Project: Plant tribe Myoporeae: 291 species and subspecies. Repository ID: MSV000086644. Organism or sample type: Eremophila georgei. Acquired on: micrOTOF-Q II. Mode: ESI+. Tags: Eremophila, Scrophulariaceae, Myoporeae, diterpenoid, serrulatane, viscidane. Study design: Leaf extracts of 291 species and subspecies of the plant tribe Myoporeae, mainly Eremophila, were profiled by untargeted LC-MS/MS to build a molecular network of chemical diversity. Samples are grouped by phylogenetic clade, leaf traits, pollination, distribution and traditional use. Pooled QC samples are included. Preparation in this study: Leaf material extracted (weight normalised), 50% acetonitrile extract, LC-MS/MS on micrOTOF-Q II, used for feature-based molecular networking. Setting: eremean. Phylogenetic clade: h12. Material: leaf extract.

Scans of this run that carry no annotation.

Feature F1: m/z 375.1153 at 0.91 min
strong (>30%): 149.060 177.053 195.067
medium (5-30%): 73.031 81.071 85.023 86.105 93.070 114.061 121.063 137.060 150.063 161.057 164.042 166.102 167.073 178.055 179.067 196.063 213.082 215.075 254.131

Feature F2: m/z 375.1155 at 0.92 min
strong (>30%): 149.060 177.055 195.064
medium (5-30%): 93.068 121.064 133.058 139.095 167.074 178.062 196.071 213.071 213.112 215.093 243.088
weak (<5%): 86.100 159.048 179.065

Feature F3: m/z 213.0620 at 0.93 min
strong (>30%): 77.038 91.053 121.065
medium (5-30%): 79.052 81.071 93.068 103.053 103.876 107.054 107.101 108.053 111.044 122.066 131.047 149.058
weak (<5%): 177.054

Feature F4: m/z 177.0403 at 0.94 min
strong (>30%): 77.038 91.054 93.070 103.055 121.064
medium (5-30%): 78.041 79.053 81.031 81.069 95.050 104.059 105.069 118.042 120.057 131.052 133.065 134.038 149.057 159.048 161.059
weak (<5%): 108.038 119.048

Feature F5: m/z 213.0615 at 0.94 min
strong (>30%): 121.065
medium (5-30%): 77.037 81.069 91.055 93.068 103.054 105.067 108.061 122.067 149.062 150.068
weak (<5%): 79.052 86.093 96.067 106.048 109.063 111.054 132.088 133.065 137.060 160.049

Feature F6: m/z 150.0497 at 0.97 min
strong (>30%): 77.037 91.054 121.063
medium (5-30%): 65.038 68.993 78.043 79.054 81.068 92.059 93.070 95.052 103.052 105.046 122.068
weak (<5%): 81.034 93.103

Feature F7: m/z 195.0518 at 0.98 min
strong (>30%): 77.038 91.056 93.070 121.064
medium (5-30%): 79.054 81.032 81.070 95.048 103.055 105.069 122.067 131.049 149.058 150.064
weak (<5%): 78.044 83.048 92.058 104.061 105.048 134.037 159.042 177.053

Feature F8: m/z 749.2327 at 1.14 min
strong (>30%): 195.065 213.075
medium (5-30%): 149.059 167.070 177.057 196.070 214.077
weak (<5%): 163.062 168.075 196.108 215.074 325.117 325.162 339.110 357.118 357.216 375.127

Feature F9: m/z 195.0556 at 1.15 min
strong (>30%): 77.038 91.056 93.070 121.065
medium (5-30%): 78.042 79.054 81.032 81.071 103.055 104.055 105.066 122.067 125.073 131.051 149.063
weak (<5%): 71.013 83.051 98.995 132.050 150.058

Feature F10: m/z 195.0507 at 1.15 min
strong (>30%): 77.038 91.055 93.070 103.055 121.065
medium (5-30%): 65.036 78.044 79.053 81.033 81.069 84.063 92.060 105.044 105.070 107.055 122.070 149.059
weak (<5%): 95.048 104.055 109.067 111.043 117.039

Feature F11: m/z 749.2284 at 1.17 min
strong (>30%): 195.065 213.076
medium (5-30%): 149.060 167.071 177.055 196.070 214.078
weak (<5%): 163.060 357.116 375.125

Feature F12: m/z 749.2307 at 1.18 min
strong (>30%): 195.065 213.075
medium (5-30%): 149.059 167.070 177.055 196.069 214.079
weak (<5%): 121.067 163.058 325.109 339.109 357.121 375.133

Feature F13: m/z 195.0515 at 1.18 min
strong (>30%): 77.037 91.053 93.070 121.066
medium (5-30%): 79.054 81.033 81.071 95.049 103.055 105.043 122.068 131.048 149.061
weak (<5%): 78.044 80.028 81.108 92.057 104.061 105.067 150.062

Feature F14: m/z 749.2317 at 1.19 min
strong (>30%): 195.065 213.076
medium (5-30%): 149.060 167.071 177.054 196.069 214.080
weak (<5%): 163.060 325.113 339.108 357.113 375.136

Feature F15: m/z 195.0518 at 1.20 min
strong (>30%): 77.039 91.054 121.064
medium (5-30%): 78.049 79.054 81.066 93.070 95.048 103.055 105.067 107.046 131.051 149.060
weak (<5%): 81.036 82.072 92.070 94.072 102.047 105.046 105.097 122.069 159.047

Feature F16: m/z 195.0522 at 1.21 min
strong (>30%): 77.038 91.055 93.071 121.065
medium (5-30%): 79.053 81.033 81.069 103.055 122.068 131.051 149.058
weak (<5%): 78.042 92.058 95.047 102.097 104.058 105.052 107.044 148.055

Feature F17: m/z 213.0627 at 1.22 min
strong (>30%): 121.064
medium (5-30%): 77.036 79.055 81.039 81.072 91.056 93.069 94.073 103.056 119.043 122.078 131.046 149.061
weak (<5%): 105.065

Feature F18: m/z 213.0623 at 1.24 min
strong (>30%): 77.037 93.071 121.064 149.060
medium (5-30%): 78.046 79.052 91.058 95.049 103.057 105.056 107.049 122.068 131.054 159.044 177.054

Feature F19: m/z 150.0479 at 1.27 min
strong (>30%): 77.038 91.054
medium (5-30%): 65.035 78.042 79.055 81.034 81.069 92.058 93.071 94.074 95.051 103.057 105.045 121.065 122.090 134.033
weak (<5%): 122.070

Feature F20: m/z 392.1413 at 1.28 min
strong (>30%): 121.063 149.060 177.054 195.066
medium (5-30%): 85.028 105.068 150.062 167.072 178.058 196.065 213.085
weak (<5%): 81.032 81.065 120.058 122.066 145.052 149.156 151.046 159.039 168.074 214.076 337.958

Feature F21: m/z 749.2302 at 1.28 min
strong (>30%): 195.065 213.077
medium (5-30%): 149.061 167.071 177.053 196.069 214.079
weak (<5%): 145.049 163.061 197.071 325.116 357.115 375.126

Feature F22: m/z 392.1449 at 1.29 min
strong (>30%): 149.060 177.055 195.064
medium (5-30%): 121.063 145.048 150.065 167.072 178.061 196.068
weak (<5%): 79.053 81.042 81.076 85.027 93.094 122.061 143.056 160.948 168.072 179.075 213.077 339.123

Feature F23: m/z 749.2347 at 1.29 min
strong (>30%): 195.066 213.076
medium (5-30%): 149.060 167.072 177.054 196.069 214.078
weak (<5%): 163.059 325.112 339.106 357.120 375.126

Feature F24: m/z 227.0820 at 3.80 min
strong (>30%): 93.070 121.064 149.063
medium (5-30%): 77.038 79.051 81.070 91.055 95.052 103.052 105.099 107.053 120.056 131.047 131.082 133.083 145.930 149.124 150.059 191.065

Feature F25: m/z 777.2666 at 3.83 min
strong (>30%): 209.080 227.092
medium (5-30%): 181.084 191.068 193.081 210.089 228.092 339.104 554.246

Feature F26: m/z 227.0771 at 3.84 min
strong (>30%): 93.071 121.063 149.063
medium (5-30%): 67.058 77.037 79.053 91.053 95.047 103.053 105.066 107.052 107.084 119.048 122.067 131.049 150.056 163.109 164.989 167.119 177.052

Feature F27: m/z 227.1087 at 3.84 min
strong (>30%): 121.064 149.059
medium (5-30%): 77.038 81.068 85.061 91.055 93.073 95.047 99.048 103.054 105.067 107.049 122.067 125.071 131.050 131.086 149.085 163.054
weak (<5%): 107.085 155.063 159.047

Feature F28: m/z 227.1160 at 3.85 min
strong (>30%): 93.068 121.065 149.058
medium (5-30%): 69.038 77.036 79.055 81.034 81.067 85.030 91.054 92.065 95.047 100.933 103.056 105.066 107.084 119.051 122.067 131.050 149.097 155.077 159.042

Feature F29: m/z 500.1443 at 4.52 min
strong (>30%): 163.039 176.071
medium (5-30%): 177.070 307.082
weak (<5%): 164.042 181.057 308.083 325.119 500.140

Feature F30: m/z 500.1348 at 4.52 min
strong (>30%): 163.040 176.071
medium (5-30%): 164.044 177.075 307.078 325.090
weak (<5%): 175.068 326.105

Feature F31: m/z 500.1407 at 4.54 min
strong (>30%): 163.039 176.071
medium (5-30%): 164.045 177.073 307.090 325.085
weak (<5%): 81.034 163.094 181.071

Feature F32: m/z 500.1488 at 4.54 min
strong (>30%): 163.039 176.071
medium (5-30%): 86.109 135.046 164.045 177.069 307.079 325.096
weak (<5%): 290.182 308.083

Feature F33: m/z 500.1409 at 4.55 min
strong (>30%): 163.039 176.070
medium (5-30%): 164.046 177.078 307.089
weak (<5%): 181.054 212.052 325.095 325.250

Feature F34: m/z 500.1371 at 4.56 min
strong (>30%): 163.040 176.071
medium (5-30%): 164.044 177.078 307.078 325.085
weak (<5%): 148.081 323.153

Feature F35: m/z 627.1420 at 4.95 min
strong (>30%): 319.046
medium (5-30%): 85.027 320.049
weak (<5%): 71.045 129.053 321.030

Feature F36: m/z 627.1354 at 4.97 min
strong (>30%): 319.044
medium (5-30%): 71.051 129.051 147.066 320.047 326.080 481.095 513.599
weak (<5%): 85.031 129.114 251.092 285.170 343.045 393.077

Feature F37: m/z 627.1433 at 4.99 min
strong (>30%): 319.045
medium (5-30%): 85.029 129.057 145.048 147.064 320.047
weak (<5%): 71.050 101.066 189.073 321.033 481.188

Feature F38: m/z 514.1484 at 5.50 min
strong (>30%): 176.069 177.054
medium (5-30%): 93.983 178.053 183.040 283.074 321.094 321.150 327.240 339.116
weak (<5%): 297.185

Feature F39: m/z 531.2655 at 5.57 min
strong (>30%): 189.091
medium (5-30%): 92.068 127.098 127.121 155.087 187.074 190.092 199.112 201.148 207.099 254.195 279.163 279.198 297.185 298.181 315.193 333.207 346.194 351.216 398.443
weak (<5%): 173.125 239.181

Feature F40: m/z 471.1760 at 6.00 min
strong (>30%): 85.029 163.039
medium (5-30%): 71.049 129.055 147.066 164.044 325.096
weak (<5%): 72.055 86.032 97.027 181.051

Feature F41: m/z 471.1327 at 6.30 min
strong (>30%): 163.039
medium (5-30%): 71.054 85.029 87.046 129.053 129.104 164.043 177.118 181.050 307.086 325.087 384.267

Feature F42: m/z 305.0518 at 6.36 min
strong (>30%): 153.019 179.033
medium (5-30%): 106.038 111.005 133.029 134.036 139.038 151.039 154.025 161.023 180.037 203.033 203.068
weak (<5%): 45.937 113.023 161.123 165.108 287.059

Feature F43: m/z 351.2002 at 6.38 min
strong (>30%): 145.101 189.089
medium (5-30%): 91.053 99.080 130.073 132.066 143.086 145.069 145.151 146.102 171.077 181.107 189.139 190.093 198.137 213.125 217.088 223.102 261.169 270.177 297.187 315.206

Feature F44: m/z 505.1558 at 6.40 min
strong (>30%): 147.044
medium (5-30%): 148.046 148.075 149.099 161.053 165.055 179.070 291.088 309.100
weak (<5%): 121.104 133.068 163.064 167.103 175.073 191.137 191.173 193.058 389.188

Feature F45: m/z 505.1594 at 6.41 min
strong (>30%): 147.044
medium (5-30%): 107.071 109.059 137.059 148.050 161.054 163.049 165.056 179.084 291.083 309.099 311.148 312.171
weak (<5%): 108.045 145.081 167.110 175.102 292.103 310.096

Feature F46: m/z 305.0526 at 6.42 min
strong (>30%): 133.027 153.018 179.033
medium (5-30%): 111.008 139.039 151.040 154.021 161.023 180.038 203.032
weak (<5%): 68.996 123.044 134.029 155.027 175.042 177.057 204.038 204.138 217.044 287.054

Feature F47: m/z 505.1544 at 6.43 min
strong (>30%): 147.045
medium (5-30%): 97.029 137.055 148.046 149.097 161.060 163.037 165.053 165.082 179.072 291.090 309.091 311.139 323.134
weak (<5%): 85.026 128.044

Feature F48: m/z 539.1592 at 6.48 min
strong (>30%): 163.039 179.071 181.048 197.081
medium (5-30%): 81.066 133.068 149.091 151.073 161.061 164.046 177.055 180.074 182.056 198.079
weak (<5%): 109.067 127.035 163.099 165.049 169.081 179.165 198.128 377.139

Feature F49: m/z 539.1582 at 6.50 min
strong (>30%): 163.040 179.071 181.050 197.082
medium (5-30%): 109.064 151.077 161.058 180.075 182.050 198.083 323.111
weak (<5%): 81.060 133.065 135.080 162.091 163.094 164.039 169.079 259.075 359.112 360.153 377.123

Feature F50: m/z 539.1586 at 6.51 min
strong (>30%): 163.039 179.071 181.049 197.081
medium (5-30%): 133.064 151.076 161.063 180.072 198.086
weak (<5%): 81.070 85.028 109.065 135.080 137.059 164.047 169.084 182.053 199.085 311.131 359.104 377.107 378.173

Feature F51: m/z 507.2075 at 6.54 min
strong (>30%): 149.096
medium (5-30%): 121.099 145.048 150.093 161.061 163.039 164.042 167.104 168.122 179.072 181.083 197.074 201.087 293.137 294.143 311.153 347.073
weak (<5%): 69.032 127.037 229.157

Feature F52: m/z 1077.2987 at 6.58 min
strong (>30%): 197.083 377.120
medium (5-30%): 163.037 179.070 181.051 325.095 341.116 359.117 378.131 378.213 379.134 539.180 540.179 540.246
weak (<5%): 180.072 198.085 360.164 375.143 377.381 503.144 521.166 717.194

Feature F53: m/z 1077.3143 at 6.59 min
strong (>30%): 197.078 377.122
medium (5-30%): 163.038 179.070 181.053 182.046 198.081 325.089 341.115 359.114 378.126 503.157 521.161 521.253 539.174 540.188
weak (<5%): 180.073 375.106 376.118 379.137 522.174 537.127

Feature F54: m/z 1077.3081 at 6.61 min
strong (>30%): 197.079 377.125
medium (5-30%): 163.040 179.069 181.053 198.088 323.113 325.098 341.117 341.170 359.114 359.168 360.120 378.127 521.161 539.183 540.175 699.219
weak (<5%): 177.056 503.162 503.216 681.240

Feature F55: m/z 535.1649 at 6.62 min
strong (>30%): 177.054
medium (5-30%): 145.029 178.057 179.073 321.107 339.101
weak (<5%): 97.029 109.037 117.039 161.065 163.045 191.079 195.070 322.101 337.095 339.254 499.168

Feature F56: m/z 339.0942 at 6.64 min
strong (>30%): 145.027 177.054
medium (5-30%): 69.031 81.032 101.060 107.081 117.030 125.093 146.024 151.088 178.055 189.090 227.130 229.169 243.142 265.189 321.089 322.091

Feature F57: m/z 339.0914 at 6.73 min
strong (>30%): 145.028 177.055
medium (5-30%): 85.026 85.071 97.027 153.076 178.055 195.058 201.096 224.168

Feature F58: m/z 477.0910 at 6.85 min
strong (>30%): 301.073
medium (5-30%): 163.037 285.916 301.207 302.075 303.074 404.785

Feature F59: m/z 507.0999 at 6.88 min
strong (>30%): 331.082
medium (5-30%): 147.079 211.170 212.173 332.092 347.088
weak (<5%): 207.059 413.246

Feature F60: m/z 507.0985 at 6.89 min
strong (>30%): 331.082
medium (5-30%): 193.165 211.169 332.085
weak (<5%): 85.029 163.034 177.049 179.092 194.163 311.098 311.171 319.001 331.371 332.194 333.156 347.078 507.105

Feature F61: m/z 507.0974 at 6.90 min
strong (>30%): 331.082
medium (5-30%): 211.172 212.171 332.083 333.083
weak (<5%): 149.098 347.132 373.336

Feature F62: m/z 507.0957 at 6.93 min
strong (>30%): 331.080
medium (5-30%): 163.042 211.173 212.172 332.087 333.081 347.078
weak (<5%): 85.026 121.096 193.164 400.246

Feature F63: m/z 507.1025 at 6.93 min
strong (>30%): 211.170 331.082
medium (5-30%): 332.086 333.083 347.069
weak (<5%): 127.040 193.154 212.164 288.222
